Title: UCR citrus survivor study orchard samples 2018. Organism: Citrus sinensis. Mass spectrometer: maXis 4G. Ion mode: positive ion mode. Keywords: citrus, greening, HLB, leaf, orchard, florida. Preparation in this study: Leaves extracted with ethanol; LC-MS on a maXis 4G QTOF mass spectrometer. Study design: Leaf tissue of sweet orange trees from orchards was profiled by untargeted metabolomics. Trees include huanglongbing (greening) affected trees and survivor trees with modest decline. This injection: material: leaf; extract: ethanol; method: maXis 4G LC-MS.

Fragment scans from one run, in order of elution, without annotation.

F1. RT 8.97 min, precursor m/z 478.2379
m/z (Th) | 85.064 | 121.028 | 133.102 | 169.122 | 175.041 | 180.080 | 181.087 | 182.100 | 213.053 | 220.112 | 221.118 | 234.127 | 235.136 | 250.159 | 251.070 | 251.162 | 253.084 | 260.145 | 263.072 | 269.082 | 316.206 | 317.210 | 371.105 | 394.142 | 420.156 | 422.174 | 475.281 | 478.237
INTENSITY | 13 | 11 | 4 | 20 | 3 | 4 | 3 | 4 | 9 | 11 | 6 | 16 | 19 | 100 | 32 | 21 | 5 | 3 | 4 | 10 | 7 | 4 | 3 | 3 | 4 | 4 | 4 | 44

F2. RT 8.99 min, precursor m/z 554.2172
m/z (Th) | 121.028 | 175.041 | 189.165 | 196.112 | 213.051 | 229.086 | 239.061 | 242.047 | 242.201 | 252.176 | 253.178 | 255.053 | 257.082 | 267.049 | 280.056 | 300.091 | 308.052 | 310.108 | 311.115 | 313.144 | 314.150 | 322.111 | 338.102 | 339.106 | 431.299 | 487.135 | 536.202 | 554.218
INTENSITY | 4 | 4 | 4 | 11 | 3 | 7 | 3 | 5 | 3 | 12 | 4 | 7 | 24 | 5 | 9 | 4 | 4 | 34 | 4 | 8 | 3 | 3 | 32 | 16 | 3 | 4 | 13 | 100

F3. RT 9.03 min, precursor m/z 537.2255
m/z (Th) | 128.060 | 129.065 | 145.098 | 159.082 | 159.118 | 163.111 | 189.053 | 203.071 | 227.070 | 229.086 | 243.064 | 259.096 | 267.103 | 281.080 | 282.083 | 283.127 | 299.105 | 309.146 | 311.135 | 313.147 | 333.107 | 423.202 | 455.222 | 479.348 | 480.358 | 481.348 | 534.353 | 537.223
INTENSITY | 9 | 9 | 8 | 33 | 20 | 16 | 55 | 13 | 10 | 18 | 8 | 20 | 8 | 76 | 16 | 10 | 15 | 23 | 8 | 13 | 18 | 11 | 26 | 9 | 11 | 10 | 10 | 100

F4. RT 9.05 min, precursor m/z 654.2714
m/z (Th) | 107.086 | 121.029 | 189.056 | 217.120 | 227.035 | 229.085 | 242.042 | 243.099 | 267.062 | 281.076 | 310.106 | 311.115 | 322.109 | 323.081 | 323.215 | 338.102 | 339.102 | 443.213 | 460.216 | 461.234 | 462.231 | 554.215 | 570.209 | 571.224 | 572.235 | 651.335 | 651.501 | 654.270
INTENSITY | 6 | 11 | 10 | 14 | 9 | 11 | 7 | 8 | 8 | 10 | 48 | 12 | 7 | 7 | 7 | 85 | 11 | 9 | 8 | 11 | 8 | 17 | 12 | 7 | 7 | 6 | 9 | 100

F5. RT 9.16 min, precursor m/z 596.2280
m/z (Th) | 119.049 | 121.027 | 134.059 | 183.080 | 189.059 | 236.109 | 257.080 | 258.072 | 263.050 | 269.079 | 280.060 | 288.086 | 296.047 | 296.095 | 310.108 | 311.107 | 338.103 | 339.109 | 468.144 | 480.152 | 536.203 | 537.215 | 538.208 | 567.172 | 593.219 | 594.228 | 594.318 | 596.229
INTENSITY | 7 | 7 | 6 | 7 | 4 | 16 | 7 | 4 | 4 | 4 | 6 | 4 | 5 | 6 | 41 | 7 | 29 | 6 | 4 | 4 | 15 | 6 | 5 | 4 | 6 | 4 | 6 | 100

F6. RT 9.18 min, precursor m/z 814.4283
m/z (Th) | 121.027 | 132.044 | 146.059 | 172.111 | 174.055 | 186.053 | 229.088 | 242.118 | 257.082 | 264.100 | 265.101 | 267.059 | 313.145 | 332.111 | 334.114 | 335.122 | 341.117 | 351.092 | 366.167 | 367.171 | 381.210 | 403.189 | 404.193 | 434.230 | 435.234 | 436.227 | 439.318 | 488.686
INTENSITY | 2 | 6 | 9 | 3 | 6 | 9 | 6 | 15 | 4 | 11 | 2 | 2 | 7 | 3 | 4 | 11 | 6 | 3 | 42 | 8 | 9 | 11 | 4 | 100 | 26 | 4 | 3 | 4

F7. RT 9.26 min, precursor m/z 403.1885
m/z (Th) | 102.068 | 121.029 | 189.050 | 227.263 | 229.087 | 230.062 | 243.103 | 266.090 | 319.091 | 320.097 | 334.117 | 335.126 | 336.129 | 337.141 | 401.217 | 403.190
INTENSITY | 1 | 1 | 3 | 1 | 1 | 1 | 2 | 1 | 3 | 1 | 45 | 96 | 13 | 2 | 2 | 100

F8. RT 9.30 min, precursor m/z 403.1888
m/z (Th) | 105.072 | 131.048 | 159.040 | 161.136 | 189.053 | 199.152 | 201.054 | 201.165 | 241.086 | 243.101 | 244.106 | 267.106 | 291.059 | 291.106 | 293.118 | 319.095 | 319.129 | 334.043 | 334.118 | 335.076 | 335.126 | 336.129 | 337.131 | 352.128 | 385.128 | 401.176 | 401.227 | 403.192
INTENSITY | 3 | 3 | 2 | 3 | 11 | 2 | 2 | 3 | 3 | 20 | 2 | 3 | 2 | 2 | 3 | 2 | 2 | 3 | 57 | 2 | 100 | 17 | 2 | 3 | 2 | 3 | 2 | 65

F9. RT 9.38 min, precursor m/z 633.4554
m/z (Th) | 119.086 | 121.100 | 135.115 | 147.115 | 161.133 | 163.149 | 166.050 | 167.087 | 217.121 | 229.098 | 232.100 | 237.168 | 334.117 | 335.127 | 394.237 | 396.256 | 403.189 | 404.194 | 405.196 | 455.155 | 493.324 | 595.396 | 596.404 | 612.368 | 630.296 | 631.311 | 631.413 | 633.455
INTENSITY | 1 | 2 | 1 | 1 | 1 | 1 | 3 | 1 | 1 | 2 | 2 | 1 | 5 | 7 | 1 | 1 | 21 | 5 | 2 | 1 | 1 | 9 | 4 | 1 | 1 | 1 | 2 | 100

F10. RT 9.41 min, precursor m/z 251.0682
m/z (Th) | 84.064 | 113.061 | 155.086 | 165.059 | 166.092 | 167.076 | 169.084 | 180.085 | 181.088 | 182.091 | 183.117 | 184.107 | 189.155 | 190.092 | 191.053 | 193.100 | 195.107 | 196.113 | 197.114 | 207.097 | 208.113 | 211.143 | 214.113 | 220.113 | 222.132 | 227.132 | 234.126 | 251.066
INTENSITY | 8 | 10 | 7 | 6 | 9 | 11 | 6 | 40 | 67 | 10 | 7 | 7 | 8 | 7 | 8 | 7 | 9 | 100 | 7 | 8 | 6 | 8 | 7 | 6 | 7 | 11 | 17 | 60

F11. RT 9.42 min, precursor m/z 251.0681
m/z (Th) | 91.052 | 107.048 | 109.055 | 123.039 | 125.133 | 147.066 | 155.086 | 157.043 | 167.073 | 176.858 | 178.075 | 181.090 | 182.078 | 183.986 | 195.067 | 196.008 | 196.110 | 208.109 | 210.140 | 218.129 | 219.114 | 220.108 | 221.016 | 222.138 | 232.127 | 234.122 | 235.136 | 251.070
INTENSITY | 11 | 15 | 12 | 13 | 9 | 12 | 20 | 10 | 19 | 11 | 12 | 16 | 15 | 8 | 31 | 8 | 53 | 8 | 12 | 13 | 9 | 9 | 9 | 10 | 12 | 9 | 9 | 100

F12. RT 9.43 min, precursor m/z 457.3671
m/z (Th) | 83.050 | 93.068 | 107.083 | 109.100 | 123.116 | 125.096 | 135.117 | 145.101 | 158.108 | 159.116 | 161.132 | 163.148 | 173.132 | 175.146 | 187.148 | 201.164 | 229.086 | 230.087 | 247.206 | 295.242 | 313.254 | 314.260 | 325.295 | 421.351 | 439.356 | 440.361 | 441.368 | 457.361
INTENSITY | 10 | 6 | 6 | 11 | 5 | 8 | 9 | 7 | 7 | 19 | 12 | 7 | 23 | 8 | 14 | 7 | 58 | 10 | 6 | 19 | 36 | 8 | 6 | 11 | 52 | 30 | 8 | 100

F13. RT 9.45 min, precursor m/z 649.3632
m/z (Th) | 105.033 | 106.036 | 121.030 | 161.132 | 166.049 | 243.103 | 254.118 | 255.063 | 255.123 | 256.125 | 265.086 | 266.088 | 267.062 | 272.060 | 284.055 | 310.071 | 310.106 | 311.107 | 338.102 | 339.111 | 340.120 | 396.255 | 402.182 | 403.191 | 404.189 | 406.166 | 647.261 | 649.361
INTENSITY | 36 | 2 | 2 | 2 | 3 | 2 | 100 | 2 | 17 | 2 | 2 | 2 | 6 | 2 | 2 | 2 | 9 | 3 | 12 | 2 | 7 | 2 | 3 | 11 | 3 | 3 | 16 | 4

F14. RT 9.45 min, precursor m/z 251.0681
m/z (Th) | 120.043 | 123.007 | 131.072 | 135.118 | 137.057 | 151.940 | 156.075 | 168.086 | 180.080 | 181.091 | 182.091 | 195.063 | 196.109 | 206.101 | 206.161 | 208.136 | 217.084 | 220.110 | 222.125 | 234.103 | 234.131 | 235.133 | 236.142 | 249.147 | 249.181 | 251.066
INTENSITY | 11 | 7 | 6 | 8 | 6 | 10 | 13 | 10 | 31 | 9 | 8 | 8 | 47 | 5 | 4 | 12 | 11 | 9 | 10 | 8 | 11 | 22 | 5 | 10 | 4 | 100

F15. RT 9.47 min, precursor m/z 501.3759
m/z (Th) | 109.102 | 131.086 | 142.086 | 159.119 | 161.134 | 163.151 | 175.038 | 177.054 | 189.055 | 189.090 | 205.055 | 217.052 | 217.089 | 227.065 | 227.092 | 243.101 | 259.098 | 260.099 | 267.051 | 273.059 | 275.073 | 276.076 | 305.030 | 324.125 | 498.383 | 499.325 | 499.358 | 501.380
INTENSITY | 4 | 6 | 4 | 6 | 8 | 7 | 5 | 4 | 13 | 4 | 6 | 4 | 8 | 4 | 7 | 12 | 12 | 4 | 4 | 7 | 22 | 10 | 9 | 6 | 5 | 7 | 9 | 100

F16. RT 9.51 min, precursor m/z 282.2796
m/z (Th) | 79.052 | 81.071 | 85.081 | 91.054 | 94.073 | 95.084 | 111.119 | 121.099 | 135.118 | 140.150 | 147.115 | 170.155 | 177.032 | 179.176 | 181.162 | 212.084 | 212.212 | 224.011 | 231.105 | 241.092 | 247.247 | 249.116 | 261.753 | 265.257 | 266.999 | 267.088 | 268.059 | 282.276
INTENSITY | 13 | 27 | 9 | 8 | 10 | 18 | 12 | 9 | 26 | 9 | 9 | 8 | 9 | 15 | 8 | 12 | 8 | 10 | 8 | 13 | 12 | 27 | 9 | 18 | 8 | 8 | 9 | 100

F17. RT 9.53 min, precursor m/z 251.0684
m/z (Th) | 95.082 | 105.042 | 149.131 | 150.034 | 163.113 | 177.066 | 180.084 | 194.093 | 195.016 | 195.065 | 197.087 | 199.083 | 204.083 | 206.104 | 212.070 | 220.117 | 232.071 | 234.139 | 235.126 | 249.111 | 251.067
INTENSITY | 9 | 19 | 15 | 14 | 12 | 30 | 14 | 15 | 4 | 15 | 16 | 8 | 17 | 13 | 30 | 33 | 12 | 13 | 23 | 27 | 100

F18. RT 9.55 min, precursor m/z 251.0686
m/z (Th) | 121.057 | 124.082 | 144.086 | 161.091 | 164.014 | 177.052 | 180.085 | 194.076 | 195.059 | 195.114 | 196.113 | 199.114 | 209.022 | 210.139 | 220.035 | 234.127 | 236.142 | 248.141 | 249.113 | 251.070
INTENSITY | 7 | 8 | 8 | 4 | 12 | 8 | 7 | 12 | 6 | 11 | 13 | 8 | 17 | 9 | 8 | 20 | 7 | 8 | 27 | 100

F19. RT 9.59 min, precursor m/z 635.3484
m/z (Th) | 81.071 | 93.070 | 121.028 | 122.033 | 135.118 | 150.057 | 159.114 | 161.133 | 163.145 | 166.049 | 189.092 | 190.053 | 217.121 | 231.139 | 232.104 | 234.112 | 259.097 | 328.191 | 394.243 | 396.255 | 397.257 | 440.245 | 514.298 | 515.298 | 632.305 | 632.427 | 633.438 | 633.496
INTENSITY | 11 | 11 | 55 | 15 | 8 | 9 | 10 | 41 | 16 | 90 | 10 | 12 | 17 | 9 | 10 | 13 | 10 | 24 | 13 | 100 | 51 | 11 | 65 | 24 | 10 | 9 | 10 | 9

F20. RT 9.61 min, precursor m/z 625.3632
m/z (Th) | 81.069 | 107.083 | 121.032 | 122.027 | 123.079 | 135.118 | 145.101 | 152.060 | 155.069 | 161.132 | 198.096 | 203.069 | 210.085 | 217.124 | 218.122 | 226.090 | 229.133 | 233.111 | 242.114 | 243.102 | 381.196 | 607.336 | 622.031 | 622.375 | 623.293 | 623.334 | 623.386 | 623.460
INTENSITY | 85 | 41 | 52 | 45 | 42 | 49 | 62 | 44 | 39 | 50 | 49 | 46 | 45 | 62 | 42 | 41 | 44 | 50 | 47 | 36 | 40 | 69 | 36 | 39 | 62 | 48 | 60 | 100

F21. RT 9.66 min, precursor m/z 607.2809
m/z (Th) | 189.159 | 194.094 | 195.100 | 201.053 | 226.051 | 229.087 | 252.175 | 253.173 | 255.049 | 268.063 | 280.058 | 281.068 | 284.051 | 310.070 | 310.107 | 311.075 | 311.107 | 338.104 | 339.105 | 340.120 | 346.252 | 350.103 | 381.203 | 589.268 | 590.270 | 605.271 | 605.412 | 607.284
INTENSITY | 4 | 4 | 4 | 4 | 4 | 5 | 14 | 5 | 6 | 4 | 6 | 5 | 6 | 19 | 69 | 4 | 11 | 100 | 22 | 6 | 4 | 4 | 5 | 35 | 13 | 8 | 6 | 80

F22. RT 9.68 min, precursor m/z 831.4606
m/z (Th) | 405.335 | 427.224 | 428.227 | 429.231 | 519.291 | 665.456 | 666.467 | 827.516 | 828.516 | 829.515
INTENSITY | 2 | 100 | 27 | 6 | 2 | 5 | 3 | 24 | 18 | 20

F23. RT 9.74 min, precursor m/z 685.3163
m/z (Th) | 135.117 | 189.054 | 205.072 | 217.120 | 229.081 | 233.117 | 241.044 | 267.063 | 268.073 | 280.130 | 281.082 | 282.086 | 283.087 | 283.125 | 299.092 | 333.208 | 334.203 | 389.224 | 405.242 | 427.224 | 428.228 | 429.231 | 681.431 | 681.469 | 682.327 | 682.495 | 683.288 | 683.446
INTENSITY | 1 | 4 | 1 | 3 | 1 | 1 | 1 | 3 | 2 | 2 | 4 | 1 | 1 | 1 | 1 | 4 | 1 | 2 | 5 | 100 | 30 | 4 | 1 | 1 | 2 | 1 | 1 | 5

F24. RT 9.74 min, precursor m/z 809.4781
m/z (Th) | 95.085 | 131.048 | 149.133 | 163.148 | 189.055 | 190.058 | 203.071 | 215.073 | 229.086 | 243.101 | 255.102 | 256.105 | 257.116 | 269.118 | 270.120 | 281.117 | 283.132 | 295.133 | 309.149 | 311.166 | 323.165 | 403.188 | 404.192 | 405.243 | 406.247 | 407.249 | 427.225 | 428.228
INTENSITY | 3 | 3 | 2 | 10 | 29 | 4 | 6 | 2 | 4 | 6 | 40 | 6 | 4 | 15 | 4 | 6 | 4 | 3 | 4 | 3 | 3 | 10 | 3 | 100 | 30 | 5 | 17 | 7

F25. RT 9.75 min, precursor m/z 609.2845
m/z (Th) | 150.055 | 166.050 | 187.040 | 191.032 | 197.909 | 203.034 | 227.072 | 229.089 | 239.069 | 245.080 | 246.083 | 247.092 | 257.080 | 258.088 | 271.098 | 313.144 | 314.149 | 338.106 | 396.258 | 417.095 | 418.102 | 485.165 | 541.223 | 542.226 | 543.233 | 553.221 | 607.282 | 609.290
INTENSITY | 7 | 6 | 5 | 5 | 5 | 5 | 6 | 5 | 13 | 100 | 16 | 6 | 48 | 5 | 6 | 54 | 7 | 8 | 7 | 25 | 9 | 11 | 59 | 30 | 7 | 9 | 8 | 9

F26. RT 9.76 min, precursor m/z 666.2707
m/z (Th) | 161.134 | 189.053 | 229.089 | 243.174 | 255.100 | 257.079 | 258.075 | 259.097 | 273.063 | 283.085 | 286.071 | 287.078 | 288.086 | 300.088 | 311.128 | 313.143 | 326.137 | 327.137 | 345.244 | 354.134 | 355.142 | 356.146 | 381.208 | 405.243 | 427.227 | 598.203 | 663.301 | 666.267
INTENSITY | 7 | 9 | 7 | 9 | 10 | 12 | 7 | 35 | 12 | 8 | 12 | 9 | 32 | 17 | 7 | 27 | 45 | 10 | 17 | 49 | 8 | 8 | 13 | 9 | 8 | 10 | 10 | 100

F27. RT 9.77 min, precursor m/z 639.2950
m/z (Th) | 119.086 | 121.032 | 166.049 | 189.055 | 203.071 | 211.076 | 215.073 | 217.089 | 217.124 | 229.086 | 233.114 | 241.087 | 243.101 | 245.120 | 257.083 | 259.099 | 311.123 | 313.144 | 325.141 | 381.204 | 485.161 | 503.168 | 553.224 | 571.234 | 572.237 | 577.387 | 637.330 | 637.409
INTENSITY | 18 | 24 | 16 | 71 | 18 | 18 | 20 | 23 | 37 | 24 | 17 | 16 | 46 | 20 | 32 | 31 | 27 | 65 | 48 | 63 | 19 | 18 | 30 | 92 | 21 | 27 | 24 | 100

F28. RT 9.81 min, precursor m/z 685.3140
m/z (Th) | 161.133 | 189.055 | 211.097 | 215.179 | 229.084 | 230.090 | 242.120 | 243.100 | 255.103 | 260.135 | 265.082 | 267.065 | 268.067 | 269.119 | 281.076 | 317.210 | 373.235 | 427.225 | 428.229 | 429.232 | 439.316 | 682.504 | 683.310 | 683.448
INTENSITY | 1 | 1 | 1 | 1 | 4 | 2 | 2 | 1 | 3 | 2 | 4 | 2 | 2 | 1 | 1 | 3 | 1 | 100 | 36 | 5 | 1 | 2 | 2 | 12

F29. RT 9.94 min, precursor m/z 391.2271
m/z (Th) | 131.046 | 159.046 | 161.093 | 172.084 | 173.096 | 174.990 | 175.040 | 187.036 | 187.121 | 188.042 | 189.054 | 201.051 | 211.079 | 213.052 | 214.062 | 215.069 | 229.086 | 230.090 | 231.096 | 243.102 | 267.190 | 270.136 | 331.179 | 349.138 | 350.142 | 367.198 | 389.207 | 391.227
INTENSITY | 3 | 4 | 2 | 2 | 3 | 3 | 4 | 10 | 3 | 3 | 5 | 3 | 3 | 9 | 6 | 3 | 100 | 16 | 2 | 3 | 2 | 2 | 3 | 6 | 2 | 2 | 5 | 82

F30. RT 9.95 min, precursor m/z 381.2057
m/z (Th) | 123.042 | 155.087 | 169.103 | 201.054 | 203.037 | 207.090 | 211.072 | 215.032 | 215.066 | 223.073 | 229.049 | 241.083 | 243.100 | 257.080 | 269.081 | 271.098 | 281.149 | 282.125 | 311.116 | 313.144 | 313.201 | 314.148 | 325.145 | 326.147 | 331.220 | 363.319 | 379.259 | 381.210
INTENSITY | 5 | 5 | 5 | 7 | 6 | 5 | 7 | 17 | 6 | 5 | 6 | 8 | 5 | 36 | 11 | 11 | 9 | 11 | 5 | 100 | 9 | 24 | 97 | 32 | 19 | 5 | 17 | 64

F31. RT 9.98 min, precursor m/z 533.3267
m/z (Th) | 105.070 | 147.116 | 184.108 | 187.040 | 203.035 | 203.179 | 204.186 | 213.166 | 215.035 | 215.069 | 217.047 | 221.191 | 229.049 | 229.085 | 243.101 | 245.081 | 250.163 | 257.081 | 258.081 | 259.097 | 260.101 | 271.098 | 313.144 | 314.147 | 315.156 | 459.256 | 478.264 | 533.328
INTENSITY | 2 | 7 | 3 | 4 | 9 | 12 | 2 | 3 | 7 | 3 | 3 | 3 | 9 | 7 | 7 | 7 | 3 | 25 | 6 | 7 | 3 | 13 | 100 | 21 | 3 | 4 | 3 | 40

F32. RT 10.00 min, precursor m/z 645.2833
m/z (Th) | 147.119 | 161.132 | 166.048 | 193.124 | 203.176 | 213.057 | 217.088 | 229.086 | 265.084 | 266.089 | 267.092 | 291.061 | 311.121 | 334.115 | 335.124 | 366.108 | 403.191 | 403.289 | 424.245 | 425.256 | 533.165 | 548.181 | 559.218 | 576.210 | 577.219 | 578.222 | 643.345 | 645.283
INTENSITY | 6 | 4 | 6 | 5 | 4 | 6 | 6 | 4 | 100 | 22 | 5 | 7 | 5 | 8 | 8 | 8 | 11 | 17 | 7 | 6 | 15 | 4 | 11 | 15 | 23 | 6 | 5 | 96

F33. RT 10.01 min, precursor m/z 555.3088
m/z (Th) | 119.084 | 121.027 | 123.046 | 133.101 | 203.056 | 233.111 | 242.045 | 257.080 | 268.072 | 271.101 | 274.072 | 281.062 | 306.082 | 310.109 | 311.143 | 335.127 | 336.125 | 337.123 | 338.103 | 339.104 | 340.113 | 431.120 | 443.115 | 499.169 | 499.193 | 500.172 | 553.381 | 555.308
INTENSITY | 5 | 5 | 6 | 6 | 5 | 6 | 5 | 8 | 8 | 8 | 5 | 5 | 7 | 19 | 5 | 76 | 21 | 5 | 25 | 11 | 5 | 5 | 10 | 7 | 6 | 10 | 5 | 100

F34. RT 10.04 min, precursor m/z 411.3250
m/z (Th) | 81.030 | 109.032 | 109.099 | 111.118 | 127.150 | 137.133 | 144.024 | 152.113 | 173.095 | 173.135 | 175.114 | 187.110 | 188.118 | 191.057 | 191.107 | 203.143 | 205.101 | 213.127 | 220.102 | 227.146 | 269.191 | 281.110 | 311.202 | 325.219 | 380.317 | 393.294 | 409.288 | 411.329
INTENSITY | 7 | 8 | 8 | 8 | 6 | 8 | 6 | 8 | 58 | 7 | 25 | 9 | 7 | 10 | 74 | 8 | 6 | 7 | 9 | 7 | 11 | 8 | 7 | 6 | 7 | 10 | 7 | 100

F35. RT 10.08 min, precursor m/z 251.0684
m/z (Th) | 125.062 | 127.964 | 139.076 | 161.057 | 179.066 | 180.080 | 196.119 | 206.078 | 217.197 | 218.136 | 226.901 | 232.099 | 234.130 | 235.136 | 240.107 | 251.068
INTENSITY | 8 | 4 | 7 | 7 | 4 | 11 | 8 | 5 | 6 | 14 | 8 | 13 | 15 | 18 | 10 | 100

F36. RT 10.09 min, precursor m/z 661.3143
m/z (Th) | 119.085 | 133.106 | 161.097 | 189.054 | 217.087 | 229.090 | 259.095 | 265.083 | 266.080 | 339.289 | 340.235 | 351.157 | 352.163 | 353.160 | 387.193 | 405.246 | 419.220 | 420.223 | 421.230 | 658.459 | 659.299 | 661.316
INTENSITY | 2 | 1 | 1 | 1 | 1 | 2 | 1 | 7 | 1 | 1 | 1 | 28 | 6 | 1 | 2 | 1 | 76 | 23 | 3 | 1 | 3 | 100

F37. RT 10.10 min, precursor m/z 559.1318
m/z (Th) | 121.023 | 145.098 | 149.048 | 218.120 | 219.204 | 223.069 | 225.037 | 225.063 | 229.088 | 259.097 | 282.055 | 283.046 | 301.070 | 330.165 | 341.112 | 357.071 | 371.106 | 372.104 | 373.102 | 374.096 | 377.244 | 441.375 | 556.218 | 556.366 | 557.288 | 557.382 | 557.442 | 559.132
INTENSITY | 2 | 2 | 1 | 2 | 1 | 1 | 2 | 4 | 1 | 1 | 1 | 2 | 3 | 1 | 1 | 3 | 2 | 2 | 3 | 2 | 1 | 1 | 1 | 1 | 2 | 4 | 3 | 100

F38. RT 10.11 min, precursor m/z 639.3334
m/z (Th) | 121.029 | 121.101 | 122.033 | 131.049 | 147.118 | 177.058 | 187.039 | 187.075 | 189.055 | 189.093 | 190.059 | 201.054 | 203.070 | 229.084 | 232.098 | 235.113 | 243.103 | 245.081 | 267.107 | 311.167 | 397.246 | 535.249 | 553.260 | 554.255 | 571.273 | 603.314 | 621.321 | 622.325
INTENSITY | 100 | 5 | 9 | 9 | 12 | 5 | 8 | 5 | 29 | 7 | 8 | 6 | 13 | 8 | 5 | 4 | 42 | 10 | 5 | 9 | 7 | 13 | 19 | 7 | 9 | 5 | 11 | 7

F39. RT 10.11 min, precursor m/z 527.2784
m/z (Th) | 123.116 | 131.049 | 159.046 | 161.134 | 173.132 | 188.038 | 189.054 | 196.112 | 203.072 | 205.045 | 207.120 | 217.122 | 227.030 | 229.058 | 229.089 | 243.107 | 255.100 | 265.082 | 265.166 | 267.102 | 268.108 | 281.079 | 297.151 | 365.133 | 425.211 | 426.212 | 525.272 | 527.278
INTENSITY | 2 | 3 | 2 | 3 | 3 | 2 | 9 | 2 | 4 | 2 | 2 | 3 | 2 | 2 | 3 | 2 | 2 | 4 | 2 | 4 | 3 | 2 | 2 | 2 | 15 | 7 | 2 | 100

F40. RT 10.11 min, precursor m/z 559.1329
m/z (Th) | 121.028 | 123.042 | 190.064 | 217.124 | 243.061 | 249.250 | 250.175 | 255.125 | 257.219 | 285.024 | 308.052 | 311.206 | 324.083 | 327.123 | 338.111 | 373.103 | 382.157 | 410.268 | 483.410 | 487.359 | 540.410 | 556.229 | 556.369 | 557.278 | 557.352 | 557.393 | 557.455 | 559.133
INTENSITY | 8 | 9 | 4 | 5 | 5 | 4 | 3 | 4 | 5 | 3 | 3 | 4 | 3 | 4 | 7 | 6 | 4 | 4 | 6 | 4 | 5 | 4 | 7 | 5 | 7 | 13 | 3 | 100

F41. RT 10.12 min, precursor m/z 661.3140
m/z (Th) | 143.010 | 265.086 | 266.088 | 351.158 | 352.158 | 353.166 | 387.191 | 417.206 | 419.220 | 420.223 | 421.227 | 659.301 | 661.314
INTENSITY | 1 | 4 | 1 | 16 | 4 | 1 | 1 | 1 | 42 | 14 | 2 | 1 | 100

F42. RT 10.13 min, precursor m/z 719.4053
m/z (Th) | 107.085 | 119.087 | 121.028 | 121.101 | 122.061 | 150.054 | 151.060 | 161.133 | 163.147 | 166.050 | 167.054 | 206.151 | 213.090 | 229.087 | 234.115 | 267.067 | 297.146 | 298.156 | 328.192 | 396.254 | 397.259 | 398.267 | 530.291 | 598.355 | 599.359 | 600.365 | 716.487 | 717.448
INTENSITY | 3 | 3 | 37 | 3 | 3 | 8 | 3 | 7 | 6 | 100 | 7 | 4 | 4 | 3 | 7 | 3 | 9 | 4 | 18 | 95 | 35 | 5 | 3 | 64 | 27 | 5 | 4 | 4

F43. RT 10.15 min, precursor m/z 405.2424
m/z (Th) | 131.048 | 161.059 | 161.134 | 175.040 | 176.045 | 187.038 | 189.056 | 190.059 | 201.055 | 203.076 | 212.080 | 213.055 | 227.070 | 229.085 | 243.101 | 244.109 | 245.116 | 246.113 | 321.212 | 331.171 | 335.126 | 339.220 | 357.188 | 358.190 | 373.218 | 374.216 | 403.227 | 405.243
INTENSITY | 3 | 2 | 2 | 2 | 3 | 3 | 7 | 2 | 3 | 2 | 1 | 3 | 3 | 3 | 19 | 8 | 14 | 2 | 1 | 1 | 3 | 2 | 2 | 1 | 4 | 1 | 5 | 100

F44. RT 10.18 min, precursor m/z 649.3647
m/z (Th) | 105.034 | 106.039 | 133.102 | 159.119 | 161.134 | 211.115 | 243.106 | 254.118 | 255.121 | 256.123 | 265.081 | 284.055 | 310.111 | 338.103 | 339.106 | 340.124 | 349.238 | 396.252 | 397.260 | 405.250 | 417.207 | 647.386 | 647.455 | 649.371
INTENSITY | 23 | 1 | 1 | 1 | 1 | 1 | 1 | 100 | 20 | 3 | 1 | 1 | 1 | 2 | 1 | 1 | 2 | 5 | 1 | 1 | 1 | 1 | 2 | 6

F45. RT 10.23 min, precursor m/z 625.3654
m/z (Th) | 81.069 | 147.119 | 171.080 | 172.076 | 189.053 | 203.108 | 204.109 | 217.122 | 229.086 | 233.122 | 243.106 | 252.079 | 253.085 | 257.082 | 278.156 | 310.179 | 313.148 | 381.205 | 431.107 | 443.109 | 444.116 | 455.114 | 499.178 | 500.180 | 511.171 | 623.288 | 623.411 | 625.363
INTENSITY | 4 | 4 | 5 | 4 | 11 | 27 | 4 | 6 | 7 | 5 | 6 | 4 | 7 | 12 | 4 | 10 | 10 | 5 | 6 | 13 | 4 | 5 | 32 | 7 | 6 | 5 | 5 | 100

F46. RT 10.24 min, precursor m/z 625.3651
m/z (Th) | 161.129 | 189.055 | 191.111 | 203.072 | 203.106 | 217.121 | 229.086 | 233.117 | 253.087 | 257.080 | 265.084 | 267.064 | 310.176 | 313.148 | 325.148 | 381.296 | 443.114 | 444.113 | 499.175 | 500.179 | 501.196 | 555.247 | 567.227 | 622.036 | 622.369 | 623.366 | 623.457 | 625.368
INTENSITY | 12 | 38 | 12 | 9 | 16 | 18 | 10 | 9 | 27 | 30 | 11 | 18 | 14 | 12 | 9 | 33 | 33 | 8 | 90 | 24 | 8 | 8 | 11 | 9 | 14 | 12 | 12 | 100

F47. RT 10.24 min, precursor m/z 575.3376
m/z (Th) | 81.071 | 119.084 | 121.028 | 147.118 | 150.056 | 161.132 | 166.050 | 183.118 | 243.174 | 257.081 | 283.097 | 313.138 | 325.141 | 328.187 | 339.158 | 344.186 | 345.241 | 346.235 | 349.147 | 381.208 | 382.211 | 383.208 | 396.256 | 397.260 | 572.374 | 573.314 | 573.383 | 575.337
INTENSITY | 3 | 3 | 8 | 4 | 5 | 5 | 14 | 3 | 6 | 6 | 5 | 3 | 11 | 5 | 18 | 3 | 20 | 5 | 3 | 100 | 25 | 6 | 28 | 11 | 7 | 3 | 6 | 16

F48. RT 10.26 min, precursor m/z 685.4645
m/z (Th) | 97.100 | 159.119 | 161.134 | 212.109 | 217.124 | 227.037 | 229.080 | 241.051 | 259.097 | 267.062 | 295.148 | 327.229 | 329.167 | 335.225 | 351.212 | 373.235 | 375.248 | 391.243 | 407.237 | 427.223 | 428.220 | 441.230 | 682.318 | 682.370 | 682.428 | 682.514 | 683.454 | 685.464
INTENSITY | 6 | 3 | 5 | 4 | 4 | 5 | 7 | 4 | 4 | 7 | 3 | 4 | 4 | 3 | 3 | 6 | 4 | 6 | 3 | 37 | 8 | 5 | 5 | 4 | 9 | 3 | 23 | 100

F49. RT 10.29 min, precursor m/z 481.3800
m/z (Th) | 83.083 | 95.089 | 123.038 | 156.037 | 159.046 | 161.046 | 177.130 | 188.074 | 189.054 | 203.069 | 229.093 | 242.090 | 243.100 | 251.068 | 252.070 | 269.077 | 295.156 | 323.234 | 325.221 | 357.219 | 359.248 | 444.282 | 461.320 | 463.366 | 465.346 | 479.316 | 479.351 | 481.382
INTENSITY | 2 | 2 | 3 | 2 | 4 | 2 | 2 | 2 | 5 | 2 | 3 | 2 | 2 | 22 | 4 | 6 | 3 | 2 | 2 | 2 | 3 | 2 | 2 | 2 | 2 | 4 | 9 | 100

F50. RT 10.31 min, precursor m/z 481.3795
m/z (Th) | 162.055 | 173.058 | 189.054 | 215.179 | 221.230 | 227.067 | 227.129 | 229.083 | 237.196 | 251.067 | 252.075 | 253.069 | 257.078 | 269.074 | 309.146 | 317.186 | 322.181 | 341.305 | 344.140 | 379.239 | 427.218 | 459.812 | 462.850 | 463.367 | 479.225 | 479.295 | 479.351 | 481.379
INTENSITY | 1 | 1 | 4 | 1 | 1 | 1 | 1 | 1 | 1 | 29 | 5 | 2 | 1 | 3 | 1 | 1 | 1 | 1 | 1 | 1 | 1 | 1 | 1 | 1 | 1 | 1 | 6 | 100

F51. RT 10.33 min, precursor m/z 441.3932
m/z (Th) | 85.104 | 109.103 | 125.085 | 137.131 | 140.150 | 143.089 | 147.119 | 151.145 | 153.086 | 163.148 | 173.129 | 187.107 | 189.056 | 189.177 | 191.146 | 197.082 | 214.090 | 243.210 | 247.210 | 281.110 | 310.116 | 335.276 | 353.205 | 421.345 | 423.365 | 439.230 | 439.319 | 441.387
INTENSITY | 17 | 28 | 17 | 21 | 16 | 16 | 44 | 27 | 17 | 32 | 32 | 17 | 33 | 20 | 21 | 22 | 19 | 19 | 16 | 25 | 23 | 18 | 22 | 46 | 29 | 18 | 35 | 100
